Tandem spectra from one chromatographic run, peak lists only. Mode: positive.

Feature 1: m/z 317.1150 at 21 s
317.1137  31
300.2552  4
300.1514  4
299.1395  100
299.1017  5
287.1364  7
283.1079  5
282.2484  5
282.1117  7
281.1220  5
272.1171  6
271.1445  12
271.0487  19
257.0980  8
254.1181  7
240.1048  11
239.1164  11
231.0569  4
227.1194  9
226.1197  5
225.1036  4
213.0427  22
212.1053  17
211.1240  5
210.0913  5
202.0569  7
182.0940  4
169.0542  6

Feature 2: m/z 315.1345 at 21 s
300.1053  16
297.1183  85
287.1374  72
282.0980  11
273.1202  19
272.1155  8
270.1064  15
269.1254  89
255.1080  86
254.1042  11
253.1270  16
252.0988  19
241.1308  10
240.0880  18
238.0821  14
227.1145  100
225.0936  12
224.1060  24
212.0951  19
210.0861  42
199.1227  18
197.0764  9
184.0997  9
183.0881  9
182.0946  11
180.0799  10
169.0884  10
167.0703  12

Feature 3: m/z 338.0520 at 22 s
338.0497  11
329.1817  4
321.1713  3
321.1385  5
321.0889  4
321.0603  3
303.1313  6
293.1043  4
285.0480  26
283.0503  11
266.1061  8
265.1008  12
265.0202  7
232.0522  4
232.0383  8
230.0490  9
196.0663  4
194.0684  5
179.0397  97
177.0436  100
143.0625  4
141.0626  3
105.0924  4
90.0609  7
88.0635  18
73.0358  5
71.0383  17
59.0606  4

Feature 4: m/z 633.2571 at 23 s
633.2656  100
615.2465  5
550.8528  5
535.2672  5
535.1766  4
534.8362  7
534.8082  5
532.8049  5
480.9347  5
474.8549  4
469.0965  4
468.9966  7
468.9660  6
468.7435  4
453.1896  5
452.8170  5
386.9872  6
333.1419  7
300.9465  7
299.1386  12
294.8745  8
292.8730  14
284.9738  5
270.8337  5
218.9404  5
136.9392  8
114.8912  5
112.8982  9

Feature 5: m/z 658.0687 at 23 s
622.2204  84
604.9132  20
581.2496  21
578.9155  22
557.8555  18
526.2363  29
498.8922  18
486.7167  18
482.9162  18
480.9239  18
478.0034  18
462.2144  23
462.1928  27
316.9189  50
310.8512  19
300.9442  43
296.8720  25
294.8738  52
292.8759  100
276.9068  21
270.8269  34
262.7561  19
234.9159  27
218.9417  41
166.9507  30
136.9392  31
114.8921  37
112.8959  57

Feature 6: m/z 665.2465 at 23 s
665.2555  100
647.2260  12
629.2296  9
605.2373  18
583.0192  8
582.8500  7
566.9213  7
566.7496  7
564.9252  11
547.2176  8
529.2100  10
484.9638  7
484.9423  6
482.9276  15
468.7735  7
318.9173  13
316.9189  15
315.1344  9
302.9434  13
300.9470  12
299.1374  7
294.8753  10
292.8763  25
276.9008  8
220.9370  8
218.9414  11
136.9382  12
112.8956  9

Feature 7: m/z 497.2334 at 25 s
497.2367  100
414.8960  6
398.9245  26
332.8947  17
316.9205  76
300.9458  24
234.9166  37
218.9425  56
202.9679  1
136.9394  74

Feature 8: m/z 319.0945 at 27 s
319.0962  100
274.9093  7
236.9157  15
234.9161  6
233.0379  3
221.0364  1
220.9407  29
220.9035  5
218.9430  16
176.9310  1
176.8737  2
160.9030  1
138.9939  1
138.9378  52
137.9420  1
136.9390  37
122.9243  3
121.0278  1
120.9677  1
94.9292  3

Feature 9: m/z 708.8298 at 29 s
708.8380  17
648.8528  11
626.9038  11
611.0900  8
610.9330  8
610.8643  44
610.8005  8
610.7604  11
528.8712  15
528.8436  10
512.8740  13
506.7995  10
453.1635  53
452.8799  16
429.1289  17
428.1400  18
427.1385  21
426.1366  13
425.1386  100
414.9051  13
332.8901  19
323.1258  12
322.1266  10
316.9198  19
283.0540  9
234.9222  10
234.9121  16
176.8768  25

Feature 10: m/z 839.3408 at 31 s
839.3433  17
453.1674  100
425.1362  57

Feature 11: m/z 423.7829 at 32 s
407.2720  100
389.2605  12
343.2509  11
259.1493  20
221.1626  18
88.1106  6

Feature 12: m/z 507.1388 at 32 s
507.1385  13
425.1350  100
409.1683  3

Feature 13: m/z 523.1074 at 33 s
523.1108  12
455.1755  2
425.1338  100
137.0683  1

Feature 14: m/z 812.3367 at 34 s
454.1745  2
453.1693  2
426.1406  98
425.1374  100

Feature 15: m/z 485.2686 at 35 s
485.2631  100
468.3484  2
468.1402  1
467.3679  1
467.3145  3
450.3432  3
449.3592  1
449.3249  2
449.2980  1
432.3403  1
432.3157  2
431.3395  1
425.2378  1
425.1267  10
417.1952  2
386.3174  1
365.1963  1
365.1031  1
365.0849  1
353.2155  1
284.1740  2
283.1846  2
263.0674  1
245.0413  2
185.0186  2
124.9895  3
71.0617  29
69.0462  1

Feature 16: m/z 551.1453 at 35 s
551.1402  14
453.1676  100
137.0720  1

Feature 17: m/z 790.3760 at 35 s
790.3795  38
454.1723  3
453.1689  5
438.1881  1
432.2566  2
415.2146  4
404.2062  69
387.1804  100
376.2303  2
369.1714  4
281.1042  2
267.1233  9
121.0640  3
105.0707  5

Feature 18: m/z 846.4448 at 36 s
846.4429  20
432.2380  53
430.8671  1
415.2114  100
413.8951  2
397.2018  4
295.1184  4
281.1389  12
135.0804  5
119.0855  13

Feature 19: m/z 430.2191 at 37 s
413.3751  3
413.3105  11
413.1951  100
412.2760  7
395.3104  4
395.2807  3
395.2114  3
395.1825  17
381.2578  6
377.3123  11
349.3042  2
279.1321  12
279.1188  18
261.1114  5
259.1716  3
245.1145  5
215.1016  6
199.1182  5
197.0913  5
173.0986  3
135.1167  3
135.0773  21
133.0669  10
127.0368  6
119.0844  69
107.0857  4
105.0727  3
88.1124  2

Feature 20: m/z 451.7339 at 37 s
435.3125  82
435.1861  41
435.1655  14
434.3297  14
433.3596  14
416.3365  100
416.3202  73
416.2995  27
415.3215  80
415.3047  60
398.3343  39
398.2962  26
381.2716  51
352.3230  12
335.2656  48
228.9978  30
189.1643  36

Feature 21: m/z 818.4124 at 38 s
818.4131  38
432.2377  58
415.2116  100
404.2042  17
397.2021  1
387.1819  26
295.1170  2
281.1372  5
267.1190  1
135.0803  2
119.0847  9

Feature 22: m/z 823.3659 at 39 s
823.3679  48
453.1679  3
437.1921  100
409.2477  1
409.1597  17

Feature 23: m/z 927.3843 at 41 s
927.3871  63
867.3657  19
513.1795  100
455.1715  2
453.1664  9
437.1911  1

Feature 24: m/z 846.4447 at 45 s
846.4432  18
432.2386  40
415.2119  100
413.8969  1
397.2018  3
295.1188  2
281.1394  9
135.0808  3
119.0861  10

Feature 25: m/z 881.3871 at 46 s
881.3884  35
467.1836  100
466.1941  2
453.1682  42
437.1945  1

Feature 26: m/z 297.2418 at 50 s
297.2410  43
281.0516  9
280.1861  5
280.1610  35
279.2345  53
279.1519  3
261.2246  6
243.2131  4
237.1395  3
206.0894  24
205.0830  10
183.1331  4
173.1273  4
150.0253  100
149.0230  92
147.1187  7
137.0962  4
135.1162  4
133.0639  7
122.0320  4
121.0361  3
119.0849  3
116.0527  8
109.1019  3
81.0765  3
81.0692  3
79.0634  3
67.0561  3

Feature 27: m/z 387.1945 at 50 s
387.1950  100
370.1850  95
369.2072  2
369.1892  2
369.0252  1
352.2003  1
331.1310  53
327.0827  4
314.1246  52
313.1223  17
275.0683  6
258.0587  2
257.0559  4
231.0738  2
229.0989  2
228.0479  1
227.0454  2
220.1326  2
201.1314  2
183.1174  1
175.0136  20
173.1341  2
145.1012  2
134.0663  1
133.0628  3
105.0685  4
83.0507  4
57.0739  1

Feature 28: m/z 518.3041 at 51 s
518.3094  72
516.6591  1
501.3372  1
501.2838  51
483.3754  2
438.3827  1
436.1691  1
415.2104  100
413.9266  2
367.2062  2
297.1341  2
295.1251  2
281.1367  8
187.1487  2
184.0727  1
165.0754  4
147.0670  1
135.0788  8
133.0658  3
129.0520  1
127.0391  1
119.0850  31
107.0857  1
104.0691  3
103.1318  1
103.0879  3
102.1278  2

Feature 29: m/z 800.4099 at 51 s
800.4160  34
783.4081  1
449.1620  2
432.2394  24
416.2300  1
415.2108  100
414.2355  1
413.8835  1
397.2015  3
386.2082  28
369.1837  46
351.1887  3
313.1208  8
281.1369  6
219.1014  1
201.1262  1
135.0774  2
119.0864  6

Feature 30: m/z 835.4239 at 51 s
453.1710  1
437.1923  55
421.2186  100
420.2212  2
420.1883  3
419.1816  2
287.1466  2

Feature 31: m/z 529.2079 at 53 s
529.2072  63
494.3766  1
473.1462  100
417.0811  1
416.2132  1
415.2245  1
409.1771  19
119.0877  1

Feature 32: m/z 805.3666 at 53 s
805.3679  48
437.1939  100
421.2126  3
407.1823  3
391.1782  15

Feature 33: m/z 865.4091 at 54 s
865.4108  83
805.2347  3
497.2024  1
481.2161  2
479.2298  1
469.3271  1
469.1909  2
460.2686  1
453.1685  52
451.7137  2
451.2678  1
451.2084  100
451.1565  29
450.2361  2
450.2036  2
449.7632  2
437.1936  44
434.1919  2
433.1945  1
433.1736  3
416.2209  2
415.2068  1
407.1761  1

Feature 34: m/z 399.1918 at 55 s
399.1971  100
382.2553  1
381.1881  1
346.2851  1
343.1310  100
339.2031  1
338.9708  9
317.1340  3
317.1155  8
299.1705  1
287.0700  20
283.1208  1
283.1061  4
279.1240  4
256.9684  3
235.1500  7
231.0821  1
227.0469  9
220.1298  2
199.0693  2
175.0169  2
135.0809  2
133.0636  2
129.0687  2
120.0886  5
119.0856  17
83.0500  4
59.0612  2

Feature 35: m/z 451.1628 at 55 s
451.1658  100
434.1808  5
433.1573  8
395.1021  20
387.1968  9
377.0948  8
369.1836  1
339.0413  2
331.1323  17
321.0253  2
313.1245  2
275.0693  2
231.0807  2
227.0469  1
181.0275  1
175.0158  5
165.0322  2
147.0210  1
135.0887  1
135.0216  1
120.0893  1
119.0844  2
117.0089  1
83.0503  1

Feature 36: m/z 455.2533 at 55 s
455.2547  100
438.3411  1
420.3355  1
59.0628  33

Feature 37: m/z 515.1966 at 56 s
515.1891  100
513.6888  4
473.1449  27
437.2421  4
416.2105  5
409.1767  10
119.0839  4
101.1117  4
101.0710  3
100.1128  6
59.0625  69

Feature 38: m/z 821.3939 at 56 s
821.3835  67
479.2380  5
453.1649  12
437.1936  100
423.1635  3
407.1828  91
407.1252  2

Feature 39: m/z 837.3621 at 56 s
837.3666  39
775.2679  2
495.2185  12
453.1657  100
439.2024  2
439.1851  2
438.2054  3
438.1832  2
437.1902  7
423.2276  4
423.1574  67
422.2026  7
421.1969  4
405.1653  2

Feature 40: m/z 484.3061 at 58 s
484.3023  100
467.3739  20
466.3615  1
449.3648  16
431.3548  23
421.3408  1
413.3414  13
403.3568  14
395.3286  2
389.3481  2
385.3517  1
371.3217  1
327.1995  1
319.2257  1
305.2426  1
291.2332  1
289.2148  1
287.2038  1
265.2155  1
261.2644  1
259.2448  1
205.1560  1
191.1830  1
163.1482  1
161.1344  1
147.1183  1
100.1137  2
88.1128  37

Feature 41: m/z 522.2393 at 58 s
522.2400  28
520.5953  1
505.2208  23
466.1769  3
449.1497  100
393.0836  38
385.1661  3
383.1456  1
337.0226  9
265.1100  2
260.9903  4
119.0479  2
105.0695  3

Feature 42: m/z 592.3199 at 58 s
592.3287  100
575.4329  3
551.2892  2
532.3224  2
531.3265  2
512.4261  13
512.4020  1
495.3770  9
451.1502  2
408.1950  2
263.1350  1
230.2493  1
184.0793  1
178.1212  6
88.1121  23

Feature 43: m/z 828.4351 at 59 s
828.4426  85
775.4286  4
768.2507  5
768.1727  3
664.1820  3
530.2183  5
529.2318  3
529.2145  3
529.1928  3
516.2099  4
451.1472  2
444.2473  3
438.1959  8
437.1964  10
432.2379  69
427.2115  10
424.1499  4
423.1579  5
415.2106  100
414.2277  92
397.2329  7
397.2017  79
372.3287  12
372.2998  2
281.1550  4
263.1284  15
135.0810  3
119.0841  18

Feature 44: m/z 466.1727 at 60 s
449.3251  4
449.2231  7
449.1492  100
448.3447  14
447.3584  2
431.3420  8
430.3338  10
413.3471  4
413.3305  4
412.3278  3
406.2383  3
406.1711  15
405.9454  3
405.1538  4
404.3190  2
401.3368  4
393.0888  84
388.3404  2
365.1538  5
350.1135  2
337.0209  21
315.0989  8
279.2369  2
195.1317  3
133.0807  2
133.0624  7
69.0461  2
59.0612  2

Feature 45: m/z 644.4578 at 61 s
644.4527  71
627.2254  1
609.4741  1
591.4644  2
584.2712  1
555.4543  1
415.2584  3
366.2287  1
366.1405  16
365.1355  13
314.1529  2
313.1368  1
230.2472  100
212.2322  1

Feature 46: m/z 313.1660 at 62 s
239.0705  5
205.0858  29
149.0231  100
121.0275  2
91.0549  79
65.0403  2

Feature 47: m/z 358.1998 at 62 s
358.2025  63
341.2957  2
341.2762  4
341.2466  6
341.0925  100
323.2923  2
323.2648  4
313.1454  14
309.2442  5
309.2082  4
297.9889  4
265.0602  4
256.9626  39
253.1414  5
245.2430  4
229.0376  3
221.1199  2
205.0858  5
173.1316  4
167.0852  2
165.0720  2
149.0219  9
133.0995  4
119.0858  3
98.9767  3
81.0678  3
60.0647  2
59.0612  5

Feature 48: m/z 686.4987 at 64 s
686.5015  100
431.0929  8
408.2668  4
408.1824  5
408.1541  6
407.1805  10
343.1517  1
304.2931  3
279.1534  1
274.2781  7
274.2704  1
230.2472  51

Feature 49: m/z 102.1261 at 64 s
102.1273  41
84.0837  1
74.0953  2
60.0834  11
60.0465  100
58.0667  1
57.0717  1

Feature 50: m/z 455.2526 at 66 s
455.2537  100
438.3568  1
438.3248  1
438.2445  2
437.3585  1
437.3246  1
420.3311  3
419.3479  1
402.3101  1
401.3496  1
397.2096  2
395.1629  1
337.2079  2
317.2168  1
301.1488  1
59.0628  32

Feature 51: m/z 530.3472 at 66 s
530.3444  100
513.4163  13
513.3865  11
513.3145  1
495.4036  16
477.4016  9
474.1533  6
463.3361  1
461.3286  1
441.3578  4
373.2289  1
347.2874  2
327.2061  2
319.2505  3
317.2696  7
317.2559  4
299.2487  1
281.2506  12
263.2369  3
245.2321  1
184.0777  1
179.1423  3
133.0856  1
119.0900  1
88.1189  1
88.1103  3
74.0982  2
59.0618  2

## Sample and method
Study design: Serum from people with fatty liver disease (NAFLD/NASH) was collected at baseline and after 1 and 12 months of subcutaneous leptin treatment. The study asks how the serum metabolome changes during leptin administration.
Method: positive mode QTOF
Run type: pooled QC
Project: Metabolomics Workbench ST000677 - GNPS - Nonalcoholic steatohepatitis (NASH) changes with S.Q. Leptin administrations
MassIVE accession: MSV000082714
